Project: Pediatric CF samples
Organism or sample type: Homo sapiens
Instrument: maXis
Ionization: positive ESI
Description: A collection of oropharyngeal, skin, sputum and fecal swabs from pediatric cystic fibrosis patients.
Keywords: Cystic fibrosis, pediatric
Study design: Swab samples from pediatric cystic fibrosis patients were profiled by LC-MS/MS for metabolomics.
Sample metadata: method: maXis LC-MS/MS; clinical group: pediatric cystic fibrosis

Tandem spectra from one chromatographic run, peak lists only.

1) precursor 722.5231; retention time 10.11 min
115.0740 12
117.0900 34
135.1016 10
175.1327 33
215.1650 15
233.1770 23
251.1805 15
263.1970 12
283.2600 100
284.2632 18
291.2157 17
390.2537 11
447.3009 29
485.3489 12
500.3662 11
549.4282 12
561.3535 17
563.3774 17
679.4481 13
719.5051 12
720.5474 26
720.6302 38

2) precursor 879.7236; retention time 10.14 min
183.2101 8
271.2602 6
291.2662 5
309.2777 100
310.2811 22
323.2491 5
394.9992 6
451.3533 40
452.3498 11
453.3577 6
467.4014 8
469.3624 23
470.3665 10
528.3297 5
810.5918 7
844.5850 5
853.5976 6
875.4654 5
875.6151 6
876.6388 7
877.6305 9
879.7318 15

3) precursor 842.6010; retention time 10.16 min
117.0919 59
157.1215 20
175.1321 100
186.1238 35
233.1755 74
234.1736 21
244.1640 36
273.1866 38
365.1401 26
389.2473 23
425.3158 20
447.2950 36
505.3288 26
737.4977 25
838.4651 100
839.4612 94
839.5657 32
839.6354 33
840.4698 24
840.5807 20
840.6646 27
842.5998 50

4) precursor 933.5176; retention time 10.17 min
173.1407 11
215.1480 10
216.0374 9
246.1063 9
299.1935 10
323.1090 10
325.1230 9
370.1096 10
447.0674 10
485.1709 9
491.2500 10
497.3392 11
523.1422 12
542.1417 9
618.4792 9
703.4915 9
776.0631 11
793.6063 9
929.6516 21
930.5978 11
930.6460 9
933.5177 100

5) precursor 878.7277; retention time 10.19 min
80.9477 6
131.0714 6
135.1238 7
252.1374 6
263.2302 7
309.2382 6
309.2789 100
310.2844 22
397.3416 7
433.0520 6
451.0673 6
451.3541 7
482.3750 6
563.1987 8
693.4818 6
707.4467 6
808.5855 9
844.5806 6
845.0901 8
875.6288 16
876.6385 8
878.7257 35

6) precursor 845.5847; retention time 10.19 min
117.0899 25
157.1030 41
157.1239 19
175.1302 44
186.1239 37
215.1451 23
233.1736 38
244.1641 23
273.1815 23
291.2141 25
389.2470 27
447.2913 26
448.2859 22
563.3762 36
621.4188 45
679.4578 21
795.5405 27
842.1024 57
842.5965 33
843.1103 41
843.5934 27
845.5776 100

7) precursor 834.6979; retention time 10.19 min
117.0908 16
175.1307 11
177.1174 7
233.1741 10
273.2132 7
291.2253 11
309.2774 100
310.2911 7
311.2944 7
366.1370 11
369.0497 7
425.3063 8
435.2039 13
481.1987 7
505.3403 13
510.2731 8
537.2680 24
538.2736 8
621.4177 12
639.3374 13
831.5767 16
832.5832 9

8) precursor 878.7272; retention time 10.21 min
133.0876 7
149.1299 5
175.1300 6
178.1154 7
183.2132 7
262.1905 5
291.2282 5
309.2775 100
310.2836 14
353.3083 7
376.9943 13
395.0047 8
396.0214 7
433.0536 6
507.1281 14
563.1833 6
619.2383 6
621.4355 5
844.5724 7
845.5798 6
875.6096 5
878.7249 24

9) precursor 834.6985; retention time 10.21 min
157.1199 11
175.1293 27
183.2122 8
229.1416 9
233.1733 35
291.2122 8
309.2791 100
310.2848 23
311.2891 8
352.0770 8
389.2547 9
505.3340 13
519.3984 8
537.2745 8
639.3485 11
679.4496 6
737.5080 8
831.5779 16
831.6490 12
832.5942 12
832.6450 8
834.6936 30

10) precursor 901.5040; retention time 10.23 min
155.1006 3
274.0777 3
283.2629 12
284.2625 3
306.2484 2
395.9864 2
461.3598 4
471.3709 2
496.1561 2
507.1310 3
508.1345 4
563.3740 3
620.2624 3
621.4045 2
635.3323 2
637.3626 2
845.4646 2
898.6611 3
899.4957 3
899.6748 8
899.7433 5
901.5079 100

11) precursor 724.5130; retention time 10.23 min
117.0906 90
157.1242 87
159.1394 23
173.1170 23
175.1326 100
186.1224 31
215.1457 25
233.1738 42
283.2598 55
284.2615 22
302.2075 35
361.2760 23
389.2497 47
409.2634 27
429.2812 29
447.2927 33
505.3269 41
543.8823 27
563.3730 24
621.4201 51
622.4343 28
721.6420 26

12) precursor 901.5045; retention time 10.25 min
195.1434 4
249.1854 4
283.2610 14
284.2625 4
309.2761 9
368.2139 5
391.0709 4
421.0804 4
464.3739 4
475.1155 7
477.1357 6
554.3995 4
563.1830 4
617.4797 4
620.2568 6
664.3489 5
898.5533 6
898.6940 12
899.4806 6
899.5431 7
899.6497 6
901.5005 100

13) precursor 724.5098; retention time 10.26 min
108.0876 24
115.0763 32
117.0924 50
157.1223 27
175.1311 71
186.1276 40
215.1510 24
233.1731 99
273.1870 48
283.2613 100
284.2580 32
291.2155 28
331.2080 25
365.1303 24
380.2426 30
447.2986 25
496.3310 30
505.3316 36
563.3734 40
621.4099 27
679.4592 40
722.5300 24

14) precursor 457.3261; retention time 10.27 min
91.0551 4
92.0714 5
95.0463 4
149.0952 3
163.0719 3
173.1318 4
174.1294 4
175.1495 4
180.1391 4
212.2377 7
271.2525 4
309.2592 3
366.4083 3
455.2994 5
455.4183 4
457.3287 100

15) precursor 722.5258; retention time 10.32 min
117.0898 40
157.1210 34
175.1313 63
186.1213 22
215.1425 22
233.1743 83
244.1638 18
283.2608 100
291.2166 39
367.2645 16
371.2424 15
380.2469 24
389.2475 34
398.2708 17
438.2843 24
447.2951 29
505.3294 37
563.3747 39
622.4231 17
679.4577 37
720.5371 29
720.6417 24

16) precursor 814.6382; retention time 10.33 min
97.1015 17
117.0906 41
125.0022 18
159.1348 22
177.1205 17
179.1388 16
184.0720 30
195.1527 17
215.1479 22
223.0665 16
233.1750 25
283.2619 20
284.2664 20
321.2202 16
337.1028 20
364.9418 16
365.1337 41
473.3478 20
810.6211 16
811.5903 38
812.6367 25
814.6449 100

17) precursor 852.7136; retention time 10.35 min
149.1311 6
161.1266 7
177.1165 7
211.1253 8
258.1928 7
277.2178 12
283.2617 100
284.2608 25
327.2702 9
331.1828 7
353.1805 8
367.1599 8
389.2576 8
415.3433 9
434.2238 8
448.2874 7
491.3681 8
539.3947 6
849.5153 6
849.6768 12
850.4962 9
850.6255 6

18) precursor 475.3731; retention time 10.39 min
97.0732 6
117.0761 10
121.1016 6
133.1034 12
171.1296 6
176.1475 9
179.1578 7
191.1035 100
192.1150 9
337.0957 8
338.1091 6
358.3469 6
429.2722 5
473.3553 21
475.3762 5

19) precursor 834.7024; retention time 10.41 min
115.0803 3
117.0883 6
125.1370 3
175.1306 4
221.1398 3
233.1716 8
271.2599 4
301.1039 3
309.2769 100
310.2809 19
311.2936 6
337.1029 4
353.3087 3
517.3817 4
541.3846 3
651.6044 3
662.4959 3
763.5812 4
830.5649 4
831.5504 4
832.6819 3
834.7024 23

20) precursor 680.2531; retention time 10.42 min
111.1138 3
137.0160 3
149.0966 3
175.1309 3
243.0906 4
251.1610 3
261.1524 3
267.1146 3
283.2634 8
284.2676 3
325.2132 3
337.1022 43
338.1055 12
365.1346 100
366.1375 18
367.1391 4
410.3003 3
552.3981 3
609.4836 3
677.5059 6
678.4488 3
678.5584 3

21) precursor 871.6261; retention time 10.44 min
117.0910 37
157.1207 24
175.1321 74
186.1206 17
215.1433 27
215.1634 31
233.1748 41
244.1660 26
273.1911 28
291.2134 64
331.2230 34
386.7827 17
407.2988 30
465.3428 28
621.4173 27
709.6479 23
795.5403 23
868.6480 21
868.7041 23
869.1485 25
869.6442 48
871.6266 100

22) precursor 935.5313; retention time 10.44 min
149.0969 7
155.1094 7
203.1400 8
267.1535 7
294.2030 7
301.2038 8
321.2409 8
394.0080 7
409.2301 7
412.0268 15
495.3334 8
525.1973 7
589.4805 7
597.4482 6
630.5485 6
654.3076 9
657.4365 7
789.4630 7
901.6628 7
933.6383 7
933.7479 10
935.5265 100

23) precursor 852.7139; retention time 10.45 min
108.0858 5
109.0998 4
115.0803 4
177.1091 5
183.2085 7
186.1250 4
271.2650 7
283.2604 100
284.2665 24
319.2364 4
326.3133 6
333.2079 5
365.1421 5
491.3789 6
519.3279 5
609.4354 4
777.5428 4
849.4410 7
849.5629 5
849.6855 9
850.6174 7
852.7229 21

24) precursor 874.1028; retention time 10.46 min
117.0921 31
157.1052 12
157.1215 20
175.1338 34
186.1219 49
206.1386 11
233.1737 23
273.1848 24
389.2550 27
447.2952 19
505.3276 20
563.3713 20
621.4217 13
679.4567 20
680.4705 12
737.4922 12
795.5354 12
870.6361 10
871.1266 37
871.6285 62
872.1198 16
874.1035 100

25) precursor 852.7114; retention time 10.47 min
123.1150 4
127.1191 3
141.1290 4
161.1319 5
177.1109 4
178.1185 3
199.1694 6
221.1375 3
271.1889 3
271.2583 6
283.2616 100
284.2655 20
313.1924 3
435.5252 3
753.4887 3
765.4788 3
800.4859 3
849.6636 3
849.7205 3
850.6810 5
850.8386 3
852.7120 22

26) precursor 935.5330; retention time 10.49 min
394.0046 5
395.0232 17
412.0257 4
413.0351 35
413.0902 3
414.0366 8
469.0968 9
470.0970 7
505.3359 3
516.3729 3
524.1477 4
525.1600 18
526.1693 8
527.1635 4
581.2306 10
599.2314 4
711.3631 7
768.4166 4
841.4897 3
882.4908 4
933.6825 5
935.5309 100

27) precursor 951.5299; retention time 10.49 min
193.1186 4
233.1708 6
234.2260 5
283.2582 5
307.2796 5
311.2815 5
429.2850 5
754.4033 5
795.6407 4
813.6079 4
825.6036 6
853.5571 4
873.5952 5
895.4681 4
947.7296 5
949.5126 5
949.5580 7
949.5878 8
949.6563 5
949.6937 6
949.7486 6
951.5246 100

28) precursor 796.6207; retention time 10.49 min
125.0972 8
175.1507 9
184.0791 12
184.2188 9
195.1073 8
227.1987 100
228.2060 34
235.2495 9
262.2540 8
291.2144 8
310.2807 21
468.2780 8
469.3684 8
491.3567 11
515.3445 8
533.3900 9
669.3967 10
679.4302 8
792.6188 8
793.5543 11
794.5870 20
794.6822 8

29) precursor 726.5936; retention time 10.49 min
117.0912 47
157.1192 25
175.1316 37
199.1683 26
244.1635 18
273.1852 21
380.7457 19
389.2480 35
409.2695 26
438.2832 35
438.7859 17
447.2898 20
467.3139 48
496.3305 33
503.3213 18
505.3316 48
621.4165 19
679.4633 38
680.4637 36
723.5729 22
724.5756 19
726.5946 100

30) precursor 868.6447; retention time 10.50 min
115.0753 30
117.0906 47
157.1209 52
175.1325 100
186.1224 41
215.1441 39
233.1740 78
244.1657 37
270.7066 25
273.1865 37
291.2149 32
302.2043 20
331.2263 28
349.2569 21
389.2530 20
407.3025 27
447.2898 26
505.3328 27
621.4189 24
679.4590 26
737.4999 22
868.6454 43

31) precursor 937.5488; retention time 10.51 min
113.0624 1
265.1181 1
283.2566 2
395.0154 1
413.0352 3
414.0405 2
415.0459 1
419.2376 1
469.0911 1
470.1134 1
471.1062 1
515.3726 1
525.1527 2
526.1585 2
713.3597 1
767.4276 1
882.5095 1
934.6379 1
935.5313 32
935.6790 1
935.7719 1
937.5463 100

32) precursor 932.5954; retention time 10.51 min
169.1196 26
393.0078 29
394.0115 13
395.0234 98
411.0199 64
413.0343 100
414.0425 17
433.1429 12
467.0805 29
468.0817 10
469.0964 70
470.1018 17
523.1425 26
524.1521 13
525.1596 77
526.1609 16
579.2022 19
580.2050 10
581.2192 25
655.2985 32
711.3721 15
929.6643 12

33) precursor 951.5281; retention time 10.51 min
93.0726 5
135.1226 7
156.1139 5
173.1311 5
215.0701 5
215.1504 5
226.9501 8
227.1652 5
294.3073 5
383.3416 5
471.3465 6
590.0896 7
873.6033 5
874.1033 7
947.5391 6
947.7058 8
948.6578 6
949.5424 23
949.6424 9
949.6964 5
949.7417 6
951.5294 100

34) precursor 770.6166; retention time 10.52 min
108.0877 13
117.0878 7
142.0931 6
166.1245 5
175.1312 7
184.0741 10
199.1697 10
200.1677 6
217.1211 8
233.1741 6
260.2547 6
269.2449 9
285.2712 7
337.1112 10
563.3835 9
621.4190 6
725.8328 12
767.5419 7
767.5847 15
768.5353 11
768.6055 13
770.6143 100

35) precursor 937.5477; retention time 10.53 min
187.1458 1
283.2581 1
307.2598 1
395.0237 2
413.0310 4
414.0371 1
415.0440 1
419.2388 1
469.0995 3
470.0919 1
471.1067 1
525.1586 1
526.1636 2
582.2263 1
713.3601 1
767.4139 2
843.5145 1
881.4697 1
882.4869 2
934.6508 1
935.5336 24
937.5493 100

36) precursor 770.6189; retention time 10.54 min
81.0670 5
117.0917 9
149.1317 5
159.1147 5
175.1344 6
199.1698 8
200.1727 4
204.1526 5
285.2686 7
303.1836 4
337.1008 14
370.3426 7
371.2220 4
397.3933 6
457.3353 4
466.3093 5
699.5065 5
766.6453 6
767.4913 7
767.5841 10
767.6511 5
770.6177 100

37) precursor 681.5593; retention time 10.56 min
109.1033 5
163.0674 3
199.1702 6
243.1054 4
283.2683 3
284.2699 3
337.1035 44
338.1134 3
365.1341 100
365.2257 3
366.1371 17
367.1455 4
369.2372 4
397.2691 5
399.2111 4
442.3125 3
678.4636 3
678.5305 4
678.5634 3
679.5086 4
679.5526 9
681.5602 57

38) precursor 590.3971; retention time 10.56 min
117.0892 29
186.1211 31
199.1730 42
215.1427 24
233.1731 37
305.1727 22
307.1883 91
313.1943 43
317.1686 29
371.2435 27
389.2509 34
429.2787 26
447.2901 42
448.3025 24
496.3279 27
505.3387 31
520.4008 30
561.3582 24
563.3627 28
587.4246 51
587.5370 100
588.5439 59

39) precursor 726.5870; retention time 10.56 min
117.0912 37
313.1992 14
337.0974 14
371.2409 17
380.2394 28
389.2479 41
409.2635 21
438.2881 19
447.2885 49
467.3036 16
467.8141 19
496.3251 14
496.8271 28
505.3349 25
525.3497 24
525.8500 30
554.3712 18
563.3777 19
621.4210 18
679.4594 24
680.4597 30
726.5925 100

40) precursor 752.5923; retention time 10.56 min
99.0787 28
133.1043 29
142.0764 27
151.0725 28
169.0829 28
181.1509 28
183.1171 33
191.1536 24
209.1308 33
221.1415 25
227.2025 100
228.2036 38
239.1436 25
243.1190 24
308.2620 31
311.2924 90
325.2050 56
369.2378 25
411.2598 27
472.3656 28
750.5673 29
750.6489 31

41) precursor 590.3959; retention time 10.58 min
117.0921 19
175.1340 15
233.1750 22
273.1644 17
305.1706 20
307.1935 24
308.1907 13
313.1992 18
351.2467 22
380.2379 17
389.2497 32
390.2477 21
447.2906 47
448.2965 21
496.3192 20
505.3317 26
563.3796 37
587.4285 42
587.5522 49
588.4326 17
588.5490 49
590.3950 100

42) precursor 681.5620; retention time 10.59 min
195.1388 2
199.1679 12
228.2454 2
239.0952 3
252.0942 2
253.1771 2
263.1572 2
283.2595 5
320.2409 2
337.1018 44
338.1088 13
345.2500 3
346.2461 2
365.1337 100
366.1354 29
367.1379 7
401.2299 4
678.5131 4
679.4868 3
679.5599 5
681.5567 37

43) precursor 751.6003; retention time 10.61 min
152.0881 5
175.1509 6
233.1547 6
284.2687 5
294.2680 5
307.1444 4
309.2763 14
311.2933 12
312.2932 6
319.1836 5
325.2916 5
337.1113 5
389.3234 5
441.2879 6
563.4429 4
638.4465 5
726.1495 5
747.6502 4
749.5212 24
749.5947 12
749.6583 5
751.6036 100

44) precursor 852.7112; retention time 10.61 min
88.0483 6
117.0905 26
133.0851 13
175.1318 15
177.1104 10
190.0737 7
203.1244 7
221.1396 7
233.1729 16
279.2335 10
283.2624 100
284.2639 20
307.2636 8
327.2907 8
407.2900 7
417.2429 9
460.2599 7
591.3621 7
621.4250 9
679.4615 7
850.5774 7
852.7042 40

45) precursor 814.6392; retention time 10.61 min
123.1276 17
124.0842 18
157.1210 16
195.0983 18
233.1737 21
261.2257 17
279.2312 16
283.2623 17
296.2537 22
314.2772 18
365.1296 28
505.3292 25
598.5518 19
634.5798 100
635.5791 59
636.5850 16
652.5810 34
653.5837 29
811.5768 38
811.6757 32
812.6411 30
814.6483 96

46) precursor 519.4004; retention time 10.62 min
135.0016 4
163.1097 5
176.1004 4
191.1425 5
212.0176 3
217.1206 8
233.1107 3
235.1301 100
235.1810 4
236.1338 12
245.0453 3
253.1461 5
256.2426 3
284.2242 3
383.1605 4
415.3212 5
458.3304 3
516.3690 17
516.4156 3
517.3694 7
517.4740 4
519.3983 31

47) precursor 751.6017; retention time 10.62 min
125.0954 4
129.0863 4
135.0436 4
177.0841 4
184.0709 6
215.1701 6
236.1045 4
267.1158 4
283.2678 5
309.2755 14
310.2790 7
311.2579 6
311.2946 9
312.2967 9
413.3047 4
497.2460 4
725.8245 4
747.6451 4
748.5729 4
749.5230 14
749.6021 8
751.6026 100

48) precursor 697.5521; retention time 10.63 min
81.0722 7
83.0499 7
164.1119 7
171.1150 7
211.1445 7
217.1899 8
243.1332 10
266.9784 8
287.1601 8
309.2859 7
378.2490 7
387.2592 11
401.3198 6
417.2111 6
453.3735 6
575.3049 6
629.4415 18
658.4482 6
681.6103 8
694.5185 11
695.5159 20
697.5573 100

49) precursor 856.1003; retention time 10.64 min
117.0927 69
137.1108 22
145.0869 23
157.1239 48
159.1402 60
175.1330 50
203.1255 20
229.1416 30
233.1735 74
233.2042 18
258.1666 20
283.2604 33
287.1851 26
291.2144 35
412.2840 19
528.3538 20
621.4411 21
852.7105 80
853.6199 85
853.7202 79
854.1182 29
856.0926 100

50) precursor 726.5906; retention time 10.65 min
117.0903 11
175.1317 20
186.1208 20
197.1152 10
291.2151 14
380.2445 10
380.7436 10
389.2543 15
409.2614 12
438.2917 12
447.2886 15
448.2961 8
467.3048 10
496.3262 17
496.8334 10
497.3379 9
505.3348 11
563.3729 14
621.4175 16
679.4540 16
724.5732 12
726.5920 100

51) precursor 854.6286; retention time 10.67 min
87.0413 13
115.0742 31
117.0920 45
157.1225 33
173.1160 18
175.1334 34
183.2130 11
233.1710 23
265.1375 11
283.2614 100
284.2653 14
291.2183 28
307.2664 15
407.3063 16
417.2365 21
475.2925 18
505.3301 12
533.3403 22
679.4515 17
852.6682 17
852.7192 28
854.6369 56

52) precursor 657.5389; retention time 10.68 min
149.0622 7
233.0725 13
281.2505 6
282.2786 8
300.2934 6
311.3058 7
341.2857 8
345.2404 100
346.2452 31
373.2000 6
375.2509 9
401.2286 34
402.2299 8
411.3646 6
412.3551 8
414.3850 9
587.3899 7
638.6070 7
654.4752 23
654.5377 15
655.4842 23
657.5355 59

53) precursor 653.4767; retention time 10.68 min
151.1121 2
337.1039 100
338.1071 25
339.1123 3
343.2216 2
345.2420 4
401.2254 3
650.4586 2
651.5235 5
651.5494 7
653.4774 16

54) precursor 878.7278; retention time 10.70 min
117.0875 12
177.1108 8
190.9010 6
226.9546 6
271.2607 6
308.2674 6
309.2391 8
309.2780 100
310.2791 21
362.9214 7
379.3229 6
539.4055 7
597.4588 9
809.5723 7
811.6012 6
874.1019 25
874.6031 91
874.7413 7
875.1036 76
875.6051 19
875.6898 6
878.7288 30

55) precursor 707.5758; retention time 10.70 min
87.0457 5
108.0839 4
123.0401 4
123.1133 4
183.2039 5
184.0743 6
283.2563 5
311.2970 12
312.3030 5
337.0975 6
365.1345 100
365.1976 4
366.1375 29
367.1367 8
398.3948 4
411.3371 4
411.3580 4
703.3967 4
704.5034 10
704.5473 6
705.5150 10
707.5750 58

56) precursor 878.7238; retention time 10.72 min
117.0926 8
133.0845 6
211.1352 7
271.1143 6
301.0768 6
309.2779 100
310.2817 14
337.1017 7
533.4074 8
809.5862 6
827.5952 6
852.2909 6
863.5884 6
873.5816 6
874.1210 9
874.4385 6
874.6063 38
875.1075 41
875.6308 15
875.6999 10
876.6280 7
878.7250 31

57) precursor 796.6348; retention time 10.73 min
117.0942 11
177.1118 8
199.1081 7
233.1134 6
249.1403 10
283.2641 11
307.1552 8
309.2745 16
310.2874 9
311.2912 11
312.2958 10
320.2515 7
337.1136 8
357.2745 7
375.2126 6
423.3534 8
539.4343 7
655.4188 9
792.6638 8
793.5614 16
794.5436 10
796.6351 100

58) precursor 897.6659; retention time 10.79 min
99.0813 28
115.0748 22
117.0901 88
157.1210 58
159.1377 30
175.1316 71
186.1234 28
206.1378 25
233.1766 100
291.2137 26
302.2074 31
331.2266 29
349.2604 28
360.2480 22
447.2979 30
505.3371 38
563.3749 44
621.4239 27
679.4556 36
795.5451 22
894.7321 26
897.6609 78

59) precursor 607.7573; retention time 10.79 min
99.0792 47
115.0752 51
137.1061 70
157.1255 84
175.1342 100
193.1623 35
197.0773 46
233.1717 70
255.1523 54
380.2491 40
381.3498 54
387.2330 51
389.2462 86
409.2617 79
445.2751 56
447.2943 53
463.3325 41
505.3299 98
563.3808 82
587.4624 39
605.4406 45
605.4995 64

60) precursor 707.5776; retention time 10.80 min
101.0592 6
125.0945 6
159.1180 6
173.1351 5
210.1556 6
215.1821 8
227.1924 5
309.2823 5
310.2828 20
311.2910 20
312.2951 6
337.1020 5
365.1349 100
366.1420 29
367.1441 6
395.2359 5
449.9936 9
647.3799 5
703.5573 6
705.5488 17
705.6818 6
707.5758 100
